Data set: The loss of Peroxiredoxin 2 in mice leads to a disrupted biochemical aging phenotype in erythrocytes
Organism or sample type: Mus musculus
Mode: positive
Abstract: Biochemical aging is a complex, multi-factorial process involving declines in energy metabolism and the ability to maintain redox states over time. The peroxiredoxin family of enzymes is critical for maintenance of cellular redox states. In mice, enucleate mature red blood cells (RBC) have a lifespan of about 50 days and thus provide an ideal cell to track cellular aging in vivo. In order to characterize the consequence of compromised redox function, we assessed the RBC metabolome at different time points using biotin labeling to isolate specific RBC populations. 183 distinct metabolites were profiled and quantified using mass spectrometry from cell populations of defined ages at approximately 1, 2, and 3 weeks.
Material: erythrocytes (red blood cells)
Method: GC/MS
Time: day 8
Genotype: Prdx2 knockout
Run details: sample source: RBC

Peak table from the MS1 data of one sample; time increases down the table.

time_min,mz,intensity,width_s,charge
4.33,92.9,6.1e4,1,-
4.33,56.1,2.1e5,1,-
4.33,128.3,6.2e4,1,-
4.34,173.4,2.4e5,2,-
4.34,129.5,1.9e5,2,-
4.35,281.1,1.7e5,5,-
4.35,143.2,6.9e4,2,-
4.35,202.7,6.1e4,2,-
4.36,144.3,2.1e5,1,-
4.36,150.1,2.0e5,2,-
4.36,103.1,1.9e5,1,-
4.36,203.2,1.8e5,1,-
4.36,86.2,1.7e5,3,-
4.36,53.0,1.1e5,1,-
4.36,51.2,1.1e5,1,-
4.36,187.4,1.1e5,2,-
4.36,112.9,9.8e4,1,-
4.36,105.2,8.5e4,1,-
4.36,78.0,6.7e4,4,-
4.36,104.1,6.3e4,1,-
4.36,186.1,6.1e4,1,-
4.36,67.8,6.0e4,1,-
4.36,85.2,5.7e4,3,-
4.36,88.9,2.6e5,1,-
4.36,129.0,2.2e5,2,-
4.36,70.0,2.2e5,3,-
4.36,187.9,2.2e5,2,-
4.36,188.9,1.8e5,1,-
4.36,60.1,1.8e5,1,-
4.36,114.2,1.7e5,1,-
4.36,151.1,9.7e4,2,-
4.36,186.9,8.0e4,1,-
4.36,204.2,6.1e4,1,-
4.37,65.1,8.8e4,2,-
4.37,267.0,8.5e4,2,1
4.37,170.2,6.8e4,1,-
4.38,209.1,1.5e5,1,1
4.40,65.9,7.8e4,1,-
4.40,51.0,6.3e4,1,-
4.41,187.9,2.0e5,1,-
4.41,133.2,7.1e4,1,-
4.42,222.1,1.4e5,2,-
4.42,223.0,6.3e4,1,1
4.42,220.7,1.5e5,1,-
4.42,267.3,9.2e4,1,-
4.42,103.1,6.6e4,1,-
4.43,72.3,2.2e5,1,-
4.43,148.7,6.8e4,2,-
4.44,66.3,6.4e4,3,-
4.45,145.6,1.1e5,1,-
4.45,99.7,7.6e4,2,-
4.46,100.2,1.4e5,1,-
4.46,187.8,1.2e5,4,-
4.46,78.1,1.0e5,3,-
4.46,225.3,9.2e4,2,-
4.46,149.1,9.2e4,3,-
4.46,190.2,7.2e4,3,-
4.46,193.1,1.7e5,1,-
4.46,272.2,1.3e5,1,1
4.46,59.0,1.3e5,4,-
4.46,104.0,1.0e5,1,-
4.46,84.1,8.6e4,6,-
4.46,87.1,7.7e4,1,-
4.46,116.6,7.5e4,1,-
4.46,151.2,7.2e4,2,-
4.47,318.2,2.1e5,1,1
4.47,133.0,1.1e5,7,-
4.47,242.2,1.0e5,1,-
4.47,105.0,8.1e4,1,-
4.47,57.1,8.1e4,1,-
4.47,56.1,8.0e4,2,-
4.47,221.2,7.8e4,1,-
4.47,71.0,7.8e4,2,-
4.47,226.2,6.5e4,1,-
4.47,58.1,8.8e4,1,-
4.48,206.1,7.5e4,2,-
4.48,65.8,5.9e4,2,-
4.50,96.6,8.1e4,1,-
4.50,96.0,7.8e4,3,-
4.50,61.0,7.7e4,1,-
4.50,93.0,7.2e4,2,-
4.50,68.3,5.9e4,2,-
4.50,102.1,1.0e5,2,-
4.50,221.3,6.6e4,2,-
4.50,132.2,6.3e4,4,-
4.50,118.1,5.8e4,2,-
4.51,59.1,1.1e5,5,-
4.51,71.6,1.1e5,2,-
4.52,146.2,1.0e5,2,-
4.52,116.5,5.8e4,1,-
4.53,170.1,7.6e4,2,-
4.54,131.0,8.3e4,2,-
4.56,131.2,8.6e4,1,-
4.57,282.2,6.0e4,1,-
4.57,119.2,5.8e4,2,-
4.58,267.2,6.8e4,3,-
4.58,92.9,6.7e4,2,-
4.59,149.1,9.4e4,2,-
4.59,71.5,7.8e4,2,-
4.60,84.1,8.1e4,2,-
